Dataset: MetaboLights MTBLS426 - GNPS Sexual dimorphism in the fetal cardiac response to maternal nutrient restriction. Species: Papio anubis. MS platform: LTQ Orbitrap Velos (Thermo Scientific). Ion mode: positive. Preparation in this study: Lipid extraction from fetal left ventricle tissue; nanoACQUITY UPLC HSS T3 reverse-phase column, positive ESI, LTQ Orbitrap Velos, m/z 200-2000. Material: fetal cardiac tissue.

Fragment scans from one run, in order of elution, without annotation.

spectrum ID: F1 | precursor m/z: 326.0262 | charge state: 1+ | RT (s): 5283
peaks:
- 109.1095 / 8
- 137.1378 / 6
- 153.1780 / 9
- 167.2035 / 7
- 194.0116 / 8
- 211.2060 / 7
- 235.2954 / 6
- 237.2152 / 10
- 266.0757 / 100
- 267.1355 / 40
- 268.2469 / 34
- 285.0898 / 5
- 308.3351 / 87
- 309.3280 / 25

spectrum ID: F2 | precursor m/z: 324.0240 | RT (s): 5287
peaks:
- 222.9766 / 42
- 264.0031 / 40
- 264.9869 / 100

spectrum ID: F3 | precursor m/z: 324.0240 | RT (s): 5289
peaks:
- 95.1065 / 8
- 109.1502 / 11
- 210.2285 / 10
- 238.2323 / 16
- 239.0222 / 10
- 263.2173 / 13
- 264.1783 / 71
- 265.1494 / 33
- 268.1962 / 9
- 279.3492 / 11
- 305.3699 / 58
- 306.3443 / 100
- 307.2826 / 26
- 314.9882 / 8

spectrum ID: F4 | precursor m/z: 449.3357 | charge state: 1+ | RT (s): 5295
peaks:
- 141.1280 / 36
- 142.1505 / 47
- 179.1088 / 10
- 290.2064 / 45
- 291.2956 / 40
- 307.3183 / 12
- 309.2819 / 23
- 389.4716 / 22
- 391.1900 / 28
- 393.2474 / 10
- 407.4001 / 13
- 419.7031 / 18
- 431.4767 / 100
- 432.4310 / 26

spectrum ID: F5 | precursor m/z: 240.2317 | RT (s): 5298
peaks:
- 109.0289 / 7
- 124.9972 / 6
- 137.1043 / 15
- 173.0054 / 8
- 179.0564 / 5
- 180.1205 / 46
- 181.1406 / 91
- 181.9858 / 100
- 184.0855 / 11
- 198.1662 / 10
- 207.1507 / 5
- 212.2354 / 11
- 222.2482 / 67
- 223.1638 / 15

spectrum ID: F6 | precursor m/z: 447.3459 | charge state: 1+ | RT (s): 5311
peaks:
- 99.0606 / 20
- 141.0747 / 83
- 148.9536 / 8
- 289.1208 / 100
- 307.1986 / 33
- 429.4525 / 4

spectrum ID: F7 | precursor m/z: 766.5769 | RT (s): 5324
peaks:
- 184.0183 / 68
- 378.4008 / 4
- 495.6011 / 7
- 521.6750 / 4
- 523.6088 / 4
- 526.4883 / 12
- 625.0374 / 8
- 625.6765 / 94
- 706.5410 / 4
- 707.6359 / 100
- 708.6428 / 4
- 723.6964 / 14
- 748.8878 / 7
- 749.7701 / 16

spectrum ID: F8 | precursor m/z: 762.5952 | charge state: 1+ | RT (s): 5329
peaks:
- 183.9706 / 100
- 184.9747 / 9
- 185.9379 / 6
- 378.2567 / 4
- 617.8079 / 2
- 621.7108 / 9
- 622.6262 / 4
- 638.6818 / 5
- 663.6544 / 3
- 702.6714 / 5
- 719.5386 / 10
- 726.7242 / 3
- 744.9523 / 5
- 745.8029 / 4

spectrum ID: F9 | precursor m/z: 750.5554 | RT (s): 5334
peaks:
- 184.0585 / 5
- 359.4056 / 3
- 361.3193 / 17
- 364.2584 / 29
- 365.2858 / 5
- 387.3198 / 11
- 390.3331 / 100
- 392.3449 / 12
- 609.6851 / 14
- 626.6407 / 53
- 627.6436 / 4
- 690.9330 / 5
- 707.5555 / 15
- 732.6419 / 27

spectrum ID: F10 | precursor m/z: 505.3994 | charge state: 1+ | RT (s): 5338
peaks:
- 219.2603 / 8
- 395.3063 / 15
- 407.7227 / 11
- 414.4967 / 9
- 416.9652 / 10
- 423.4296 / 11
- 445.4413 / 42
- 446.4196 / 13
- 447.3796 / 24
- 463.3333 / 13
- 469.5556 / 8
- 487.5393 / 100
- 488.5262 / 22
- 497.4997 / 10

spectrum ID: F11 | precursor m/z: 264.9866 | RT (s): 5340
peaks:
- 207.0030 / 2
- 221.9925 / 7
- 222.9769 / 100
- 223.9782 / 73
- 224.9789 / 27
- 247.9718 / 3
- 264.9869 / 73

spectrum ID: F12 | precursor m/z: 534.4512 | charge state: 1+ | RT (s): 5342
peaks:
- 254.2495 / 9
- 326.3572 / 9
- 393.7688 / 10
- 433.8176 / 11
- 449.3713 / 35
- 474.3228 / 34
- 475.3572 / 17
- 476.3955 / 27
- 490.4074 / 13
- 492.4240 / 15
- 516.5267 / 100
- 517.4629 / 45
- 518.5358 / 18
- 525.9481 / 27

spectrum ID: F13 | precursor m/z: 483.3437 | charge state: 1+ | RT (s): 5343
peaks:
- 251.2549 / 9
- 263.1319 / 10
- 329.2582 / 21
- 351.3173 / 10
- 399.3965 / 11
- 401.1244 / 13
- 409.3978 / 11
- 423.4401 / 34
- 425.4413 / 13
- 441.3480 / 14
- 447.2234 / 11
- 465.4589 / 100
- 466.4931 / 65
- 475.0561 / 22

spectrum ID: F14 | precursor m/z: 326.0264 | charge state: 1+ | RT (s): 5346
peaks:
- 238.1659 / 5
- 246.2689 / 5
- 256.2648 / 6
- 265.9947 / 100
- 266.9259 / 29
- 268.0854 / 5
- 269.2842 / 10
- 280.3163 / 22
- 283.0440 / 10
- 284.2294 / 6
- 285.2467 / 11
- 307.3239 / 19
- 308.3224 / 67
- 309.2853 / 32

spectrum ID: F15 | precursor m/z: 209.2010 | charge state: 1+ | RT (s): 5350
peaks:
- 97.9933 / 6
- 110.1487 / 3
- 111.1310 / 4
- 112.0225 / 7
- 139.1343 / 4
- 149.1320 / 26
- 151.1640 / 4
- 153.1715 / 5
- 167.1037 / 15
- 173.0729 / 3
- 181.1333 / 4
- 191.2032 / 100
- 192.1077 / 11

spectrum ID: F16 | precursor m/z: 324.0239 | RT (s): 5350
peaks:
- 222.9766 / 44
- 264.0031 / 38
- 264.9870 / 100

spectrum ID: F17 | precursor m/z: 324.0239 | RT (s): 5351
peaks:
- 125.9998 / 16
- 178.9340 / 11
- 206.1372 / 12
- 264.1054 / 54
- 265.0296 / 54
- 266.1854 / 16
- 269.2633 / 15
- 278.2550 / 11
- 281.2321 / 12
- 282.1864 / 34
- 288.2462 / 18
- 305.3244 / 32
- 306.2779 / 100
- 307.2989 / 33

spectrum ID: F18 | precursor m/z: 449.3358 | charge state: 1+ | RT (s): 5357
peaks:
- 141.0930 / 51
- 142.1344 / 28
- 143.0982 / 10
- 289.2745 / 24
- 290.2211 / 54
- 291.2607 / 47
- 308.2560 / 30
- 309.2899 / 22
- 361.4178 / 17
- 364.1808 / 10
- 389.3457 / 29
- 391.2579 / 41
- 431.4467 / 100
- 432.3567 / 17

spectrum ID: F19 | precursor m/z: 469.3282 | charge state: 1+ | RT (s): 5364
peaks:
- 195.1791 / 4
- 313.1100 / 4
- 315.2972 / 4
- 329.2176 / 100
- 330.2220 / 10
- 382.3619 / 5
- 387.2385 / 4
- 408.7752 / 9
- 424.9991 / 7
- 431.4420 / 4
- 439.3623 / 6
- 451.3181 / 49
- 452.3851 / 47
- 460.7735 / 12

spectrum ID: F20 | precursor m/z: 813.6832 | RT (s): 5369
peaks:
- 184.0075 / 100
- 185.0550 / 3
- 508.3209 / 4
- 528.3149 / 5
- 557.6233 / 3
- 673.6688 / 10
- 728.5211 / 5
- 753.7098 / 14
- 754.6343 / 22
- 755.6537 / 16
- 756.6894 / 4
- 770.6775 / 4
- 771.6868 / 18
- 795.8083 / 34

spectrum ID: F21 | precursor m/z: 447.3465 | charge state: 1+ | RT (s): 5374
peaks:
- 85.0349 / 24
- 99.0371 / 21
- 141.0620 / 86
- 148.9459 / 6
- 289.1153 / 100
- 307.2015 / 40
- 429.3533 / 4

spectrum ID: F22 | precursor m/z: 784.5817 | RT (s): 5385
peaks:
- 183.9832 / 83
- 520.5121 / 2
- 579.6897 / 3
- 601.6558 / 16
- 643.8078 / 3
- 724.6061 / 20
- 725.6649 / 100
- 726.6273 / 7
- 766.5138 / 6
- 767.6602 / 6

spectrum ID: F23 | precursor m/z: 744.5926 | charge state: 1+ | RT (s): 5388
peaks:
- 183.9941 / 62
- 504.5428 / 3
- 603.6577 / 100
- 621.6616 / 2
- 657.5319 / 2
- 685.4426 / 4
- 701.6538 / 3
- 726.9336 / 5
- 727.6963 / 5

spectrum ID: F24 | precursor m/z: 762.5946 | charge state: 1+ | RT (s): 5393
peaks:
- 184.0204 / 100
- 185.0517 / 10
- 186.0164 / 5
- 378.3635 / 4
- 621.6960 / 12
- 638.8121 / 4
- 663.5309 / 5
- 677.4642 / 5
- 691.9803 / 3
- 702.6562 / 2
- 703.7765 / 3
- 719.6577 / 10
- 744.4304 / 6
- 745.7294 / 9

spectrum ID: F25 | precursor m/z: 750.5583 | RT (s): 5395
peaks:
- 359.2971 / 7
- 361.3804 / 30
- 364.2512 / 32
- 365.3519 / 5
- 386.4760 / 7
- 387.3621 / 15
- 390.3151 / 100
- 392.3826 / 8
- 609.7272 / 12
- 626.6829 / 61
- 692.3010 / 5
- 707.5957 / 12
- 732.6301 / 28
- 733.6877 / 6

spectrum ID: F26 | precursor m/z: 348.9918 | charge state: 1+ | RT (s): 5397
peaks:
- 179.0717 / 6
- 187.0798 / 7
- 195.2397 / 10
- 232.9441 / 7
- 261.2044 / 13
- 264.1136 / 7
- 267.1693 / 13
- 289.2068 / 37
- 291.2554 / 8
- 303.3012 / 9
- 306.3297 / 13
- 322.1701 / 8
- 330.3197 / 11
- 331.3676 / 100

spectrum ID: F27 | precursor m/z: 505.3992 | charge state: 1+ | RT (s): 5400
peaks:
- 179.1570 / 8
- 357.2616 / 16
- 375.4496 / 13
- 399.4608 / 9
- 417.4286 / 13
- 420.2522 / 15
- 440.1162 / 8
- 445.3955 / 14
- 447.2084 / 9
- 448.3968 / 7
- 462.4944 / 16
- 487.4552 / 100
- 488.4049 / 8
- 496.9029 / 18

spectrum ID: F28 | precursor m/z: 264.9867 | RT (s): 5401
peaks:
- 221.9927 / 8
- 222.9769 / 100
- 223.9782 / 71
- 224.9789 / 27
- 247.9714 / 3
- 264.9868 / 73

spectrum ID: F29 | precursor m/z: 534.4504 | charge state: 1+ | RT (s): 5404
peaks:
- 447.2533 / 12
- 449.3676 / 23
- 452.5202 / 14
- 457.3187 / 12
- 460.4109 / 9
- 473.4186 / 10
- 474.3320 / 25
- 475.3705 / 19
- 476.2428 / 13
- 489.5780 / 16
- 499.4716 / 13
- 516.5599 / 100
- 517.5307 / 67
- 526.3834 / 17

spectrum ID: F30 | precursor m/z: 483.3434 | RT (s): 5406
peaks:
- 251.1665 / 11
- 343.4073 / 9
- 399.2709 / 12
- 401.3978 / 6
- 409.4084 / 11
- 423.4056 / 58
- 425.4562 / 26
- 437.5090 / 7
- 441.2020 / 7
- 454.4514 / 10
- 465.4004 / 100
- 466.4700 / 90
- 467.3609 / 8
- 475.0687 / 17
